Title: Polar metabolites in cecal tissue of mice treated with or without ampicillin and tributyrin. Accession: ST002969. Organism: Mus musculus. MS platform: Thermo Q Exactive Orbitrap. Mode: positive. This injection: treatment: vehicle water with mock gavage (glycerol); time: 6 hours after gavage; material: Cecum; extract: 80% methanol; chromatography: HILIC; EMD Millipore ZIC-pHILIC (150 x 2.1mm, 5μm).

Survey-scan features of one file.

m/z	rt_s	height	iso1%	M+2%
766.534	112	1.4e6	43	-
655.315	112	1.2e6	41	-
720.553	114	1.1e7	43	10
718.538	114	9.3e6	43	-
742.538	114	4.0e6	45	-
770.569	114	3.5e6	48	-
576.507	114	3.2e6	-	-
605.550	114	2.5e6	-	-
627.535	114	2.5e6	46	-
748.583	114	2.2e6	44	10
849.506	114	2.2e6	53	-
701.511	114	2.1e6	41	-
703.527	114	2.1e6	47	13
867.516	114	1.6e6	51	29
692.522	114	1.3e6	41	26
838.558	114	1.3e6	46	29
600.506	114	1.2e6	-	-
729.541	114	1.2e6	50	25
725.511	114	1.1e6	46	-
836.543	114	1.0e6	45	-
625.519	114	1.0e6	42	-
716.522	114	9.0e5	37	-
469.271	114	8.0e5	32	-
385.274	116	1.2e6	28	2
603.535	116	5.5e6	45	-
831.495	116	8.2e5	53	24
766.561	118	3.9e6	44	-
577.519	121	1.8e7	44	10
742.635	121	1.2e6	-	-
606.554	121	1.0e6	-	-
391.284	123	8.6e5	25	-
654.332	123	7.0e7	37	8
637.305	123	3.8e7	37	8
638.337	123	2.2e7	37	8
621.310	123	2.1e7	39	9
531.274	123	1.8e7	37	7
548.301	123	9.3e6	41	8
575.503	123	8.8e6	-	-
668.546	123	5.8e6	44	24
663.454	123	5.7e6	49	13
666.530	123	5.2e6	43	-
615.499	123	4.2e6	50	-
642.532	123	4.2e6	42	-
633.508	123	4.1e6	46	-
601.519	123	3.9e6	36	-
670.469	123	3.7e6	47	-
631.493	123	3.4e6	43	-
599.504	123	3.2e6	-	-
652.552	123	2.9e6	49	-
591.499	123	2.9e6	46	-
607.493	123	2.9e6	42	-
640.515	123	2.7e6	46	-
674.463	123	2.4e6	54	69
714.605	123	2.3e6	41	-
650.536	123	2.2e6	-	-
589.483	123	2.0e6	-	-
698.498	123	2.0e6	59	-
549.488	123	1.9e6	-	-
613.483	123	1.7e6	-	-
605.478	123	1.7e6	-	-
651.538	123	1.6e6	-	-
680.582	123	1.6e6	-	-
664.514	123	1.5e6	-	-
670.309	123	1.3e6	-	-
705.811	123	1.2e6	-	-
684.537	123	1.0e6	-	-
493.389	123	1.0e6	-	-
660.555	123	9.2e5	-	-
808.543	123	9.2e5	-	-
629.552	123	8.6e5	-	-
812.655	123	8.2e5	-	-
636.556	125	9.8e6	42	-
634.540	125	9.1e6	36	-
634.453	125	6.3e6	33	-
610.541	125	5.8e6	39	-
662.572	125	5.2e6	42	-
678.478	125	5.0e6	39	58
617.514	125	4.8e6	46	-
638.572	125	3.1e6	41	-
608.525	125	2.2e6	44	-
538.520	125	1.9e6	-	-
720.487	125	1.8e6	97	-
520.509	125	1.8e6	-	-
619.529	125	1.4e6	-	-
653.440	125	1.4e6	-	-
626.538	125	1.4e6	-	-
578.144	125	1.3e6	-	-
654.567	125	1.2e6	-	-
755.173	125	1.2e6	-	-
629.478	125	1.2e6	-	-
632.525	125	1.1e6	-	-
528.427	125	1.1e6	-	-
570.641	125	1.1e6	-	-
784.194	125	1.0e6	-	-
467.373	125	1.0e6	-	-
642.438	125	9.2e5	116	-
617.920	125	8.4e5	-	-
658.541	125	8.1e5	-	-
393.286	126	1.5e7	22	3
338.342	126	5.3e6	24	2
376.259	126	2.5e6	23	-
226.180	126	1.8e6	15	-
313.143	126	1.3e6	20	-
244.191	126	1.0e6	13	-
376.342	126	9.2e5	23	-
359.316	126	8.2e5	24	-
590.426	127	6.5e6	39	-
546.400	127	6.2e6	35	-
502.374	127	5.0e6	32	-
722.507	127	4.1e6	46	-
458.348	127	3.6e6	29	-
589.399	127	2.2e6	-	-
607.659	127	2.0e6	-	-
610.913	127	2.0e6	115	-
607.410	127	1.9e6	-	-
621.920	127	1.9e6	-	-
696.801	127	1.9e6	-	-
658.693	127	1.8e6	67	-
735.495	127	1.8e6	87	-
585.395	127	1.6e6	83	-
715.814	127	1.6e6	117	-
658.443	127	1.6e6	-	-
458.420	127	1.6e6	-	-
450.379	127	1.5e6	-	-
625.424	127	1.5e6	-	-
567.137	127	1.5e6	-	-
588.900	127	1.5e6	-	-
669.948	127	1.3e6	-	-
779.189	127	1.3e6	97	-
671.788	127	1.3e6	102	-
667.116	127	1.3e6	111	-
603.660	127	1.2e6	-	-
731.156	127	1.2e6	93	-
769.847	127	1.2e6	94	-
581.398	127	1.2e6	-	-
621.675	127	1.2e6	-	-
739.834	127	1.2e6	114	-
706.805	127	1.2e6	76	-
710.481	127	1.1e6	102	-
691.135	127	1.1e6	192	-
654.442	127	1.1e6	-	-
697.135	127	1.1e6	-	-
774.851	127	1.1e6	117	-
581.648	127	1.0e6	-	-
657.448	127	1.0e6	-	-
633.094	127	1.0e6	-	-
804.201	127	1.0e6	-	-
808.873	127	1.0e6	-	-
650.940	127	9.9e5	-	-
798.533	127	9.8e5	90	-
596.158	127	9.8e5	-	-
654.695	127	9.3e5	-	-
699.216	127	8.7e5	-	-
610.668	127	8.5e5	-	-
390.321	128	2.6e6	22	4
355.284	128	1.7e6	22	2
373.295	128	1.5e6	24	2
422.348	128	1.2e6	22	-
331.284	128	9.2e5	20	-
832.585	128	6.3e6	-	-
838.630	128	5.7e6	48	-
677.453	128	3.3e6	-	-
662.445	128	3.1e6	52	-
618.417	128	3.0e6	-	-
596.653	128	2.5e6	-	-
629.423	128	2.3e6	76	-
577.893	128	2.2e6	57	-
644.183	128	2.2e6	65	-
636.430	128	2.2e6	109	-
614.416	128	2.1e6	86	-
647.687	128	2.1e6	86	-
618.666	128	2.1e6	44	-
651.687	128	2.1e6	-	-
600.157	128	2.0e6	62	-
648.434	128	2.0e6	-	-
647.437	128	2.0e6	78	-
614.667	128	2.0e6	-	-
625.922	128	1.9e6	79	-
622.170	128	1.9e6	65	-
599.907	128	1.9e6	91	-
592.654	128	1.9e6	114	-
582.143	128	1.9e6	-	-
585.647	128	1.8e6	-	-
603.411	128	1.7e6	101	-
666.196	128	1.7e6	-	-
730.490	128	1.7e6	-	-
581.893	128	1.7e6	82	-
680.707	128	1.7e6	-	-
706.145	128	1.7e6	155	-
596.404	128	1.7e6	92	-
654.941	128	1.7e6	109	-
673.699	128	1.6e6	-	-
625.674	128	1.6e6	105	-
701.139	128	1.6e6	77	-
726.152	128	1.5e6	-	-
676.795	128	1.5e6	97	-
618.171	128	1.5e6	-	-
640.184	128	1.5e6	116	-
592.403	128	1.5e6	-	-
759.842	128	1.5e6	87	-
676.954	128	1.4e6	-	-
750.833	128	1.4e6	-	-
684.458	128	1.4e6	-	-
862.631	128	1.4e6	-	-
691.714	128	1.4e6	-	-
745.166	128	1.3e6	108	-
789.193	128	1.3e6	93	-
560.379	128	1.3e6	-	-
684.210	128	1.3e6	-	-
651.936	128	1.3e6	-	-
770.503	128	1.2e6	-	-
661.784	128	1.2e6	-	-
686.463	128	1.2e6	111	-
702.470	128	1.2e6	-	-
643.688	128	1.2e6	-	-
749.837	128	1.2e6	134	-
559.878	128	1.2e6	-	-
639.934	128	1.1e6	-	-
567.386	128	1.1e6	-	-
687.714	128	1.1e6	119	-
662.779	128	1.1e6	-	-
754.843	128	1.1e6	-	-
769.184	128	1.1e6	-	-
672.783	128	1.1e6	-	-
657.775	128	1.0e6	-	-
574.145	128	1.0e6	-	-
823.548	128	1.0e6	-	-
725.491	128	1.0e6	-	-
779.576	128	1.0e6	-	-
637.765	128	1.0e6	-	-
828.551	128	9.7e5	-	-
695.714	128	8.9e5	-	-
713.977	128	8.2e5	-	-
726.486	128	8.1e5	-	-
415.211	130	5.2e7	27	4
433.241	130	7.9e6	-	-
119.085	130	5.6e6	10	-
281.138	130	2.9e6	19	2
135.080	130	2.1e6	10	-
834.600	130	1.8e7	48	-
794.604	130	1.2e7	54	-
836.614	130	9.6e6	48	-
766.574	130	8.0e6	-	-
792.589	130	6.3e6	54	-
633.427	130	3.3e6	-	-
776.557	130	2.9e6	49	-
818.605	130	2.8e6	64	-
830.569	130	2.7e6	-	-
774.544	130	2.6e6	48	-
636.680	130	2.3e6	83	-
820.620	130	2.2e6	59	-
764.520	130	2.2e6	-	-
629.673	130	2.2e6	45	-
574.390	130	2.1e6	58	-
611.163	130	2.1e6	56	-
640.431	130	2.0e6	75	-
453.167	130	2.0e6	-	-
592.901	130	1.9e6	55	-
632.926	130	1.9e6	-	-
696.468	130	1.9e6	-	-
673.451	130	1.9e6	-	-
643.933	130	1.8e6	86	-
658.943	130	1.8e6	-	-
633.177	130	1.8e6	81	-
570.886	130	1.8e6	48	-
669.700	130	1.8e6	66	-
604.157	130	1.6e6	-	-
652.440	130	1.6e6	72	-
681.792	130	1.5e6	96	-
680.955	130	1.5e6	-	-
677.203	130	1.4e6	-	-
791.577	130	1.4e6	-	-
563.382	130	1.4e6	59	-
691.962	130	1.4e6	-	-
651.191	130	1.3e6	-	-
662.197	130	1.3e6	106	-
822.634	130	1.3e6	-	-
822.600	130	1.3e6	-	-
571.136	130	1.3e6	-	-
764.847	130	1.3e6	93	-
628.927	130	1.3e6	-	-
698.967	130	1.2e6	-	-
607.909	130	1.2e6	-	-
687.962	130	1.2e6	128	-
672.953	130	1.2e6	-	-
669.451	130	1.2e6	-	-
735.162	130	1.2e6	-	-
858.600	130	1.2e6	-	-
797.587	130	1.1e6	-	-
755.504	130	1.1e6	-	-
632.433	130	1.1e6	-	-
702.720	130	1.1e6	-	-
856.584	130	9.2e5	-	-
549.123	130	9.1e5	-	-
713.726	130	8.9e5	-	-
698.721	130	8.1e5	-	-
846.441	132	4.4e6	58	20
766.535	132	3.3e6	47	-
655.190	132	1.9e6	-	-
730.824	132	1.8e6	-	-
567.632	132	1.7e6	-	-
778.573	132	1.7e6	-	-
618.917	132	1.7e6	107	-
622.418	132	1.6e6	-	-
665.947	132	1.6e6	88	-
651.438	132	1.6e6	-	-
615.163	132	1.6e6	-	-
647.935	132	1.4e6	-	-
578.639	132	1.4e6	-	-
750.503	132	1.2e6	-	-
563.633	132	1.2e6	-	-
589.896	132	1.0e6	-	-
648.104	132	9.4e5	-	-
643.100	132	8.6e5	-	-
432.238	133	3.2e7	-	-
353.269	133	1.7e6	25	-
434.244	133	1.4e6	-	-
369.264	133	1.1e6	26	-
750.542	134	8.8e6	45	-
831.573	134	1.7e6	-	-
589.151	134	1.6e6	-	-
711.477	134	1.4e6	87	-
695.463	134	1.3e6	-	-
790.537	134	1.1e6	-	-
699.467	134	9.8e5	-	-
387.193	135	1.3e6	21	3
404.301	135	1.0e6	24	-
351.253	135	8.0e5	25	-
768.589	135	8.8e6	-	-
752.558	135	6.4e6	47	-
748.527	135	5.7e6	49	-
767.577	135	4.0e6	-	-
833.588	135	3.0e6	-	-
765.525	135	1.1e6	-	-
782.568	137	8.7e7	51	-
810.599	137	6.5e7	51	26
808.584	137	3.5e7	51	-
785.587	137	3.2e7	-	-
806.569	137	2.7e7	50	-
770.604	137	6.3e6	48	-
764.558	137	2.1e6	50	-
792.552	137	2.0e6	67	-
804.554	137	1.6e6	56	-
780.588	137	1.3e6	-	-
840.642	137	1.1e6	-	-
798.598	137	1.0e6	68	-
727.546	137	1.0e6	-	-
786.599	139	9.3e7	49	-
780.553	139	1.3e7	49	-
774.599	139	5.1e6	50	12
772.620	139	4.1e6	53	-
769.593	139	3.9e6	-	-
796.583	139	2.5e6	-	-
754.571	139	1.4e6	42	-
784.584	140	6.6e7	-	-
744.590	140	1.0e7	45	-
746.605	140	8.0e6	-	-
772.584	140	7.4e6	49	-
768.552	140	5.8e6	44	-
742.574	140	5.6e6	50	-
718.574	140	2.8e6	62	-
754.537	140	2.3e6	46	-
716.558	140	1.5e6	47	-
794.568	140	1.4e6	-	-
815.634	140	1.4e6	-	-
730.572	140	1.2e6	-	-
778.537	140	1.1e6	-	-
748.612	140	1.1e6	-	-
700.527	140	9.9e5	48	-
719.541	140	9.5e5	-	-
760.584	142	2.1e8	45	11
758.569	142	1.8e8	46	-
732.553	142	3.6e7	44	21
756.553	142	1.8e7	46	-
746.568	142	1.0e7	41	12
724.527	142	7.7e6	46	28
730.538	142	7.5e6	42	-
744.553	142	6.9e6	47	-
728.558	142	1.9e6	49	-
704.522	142	1.5e6	50	-
740.558	142	1.1e6	-	-
295.227	144	2.8e6	18	-
163.133	144	1.3e6	8	-
747.608	144	3.6e6	-	-
686.573	144	2.9e6	50	-
718.537	144	2.4e6	-	-
740.522	144	1.5e6	-	-
720.552	144	8.6e5	-	-
228.196	146	2.3e6	14	-
702.542	146	1.5e6	-	-
716.523	146	1.1e6	-	-
622.404	146	8.6e5	-	-
706.538	148	4.3e6	38	9
330.264	149	2.9e6	19	2
735.572	149	3.0e6	27	-
627.534	149	2.9e6	49	18
520.333	149	2.2e6	23	-
608.385	149	1.0e6	-	-
625.519	149	1.0e6	-	-
564.359	151	1.5e6	32	-
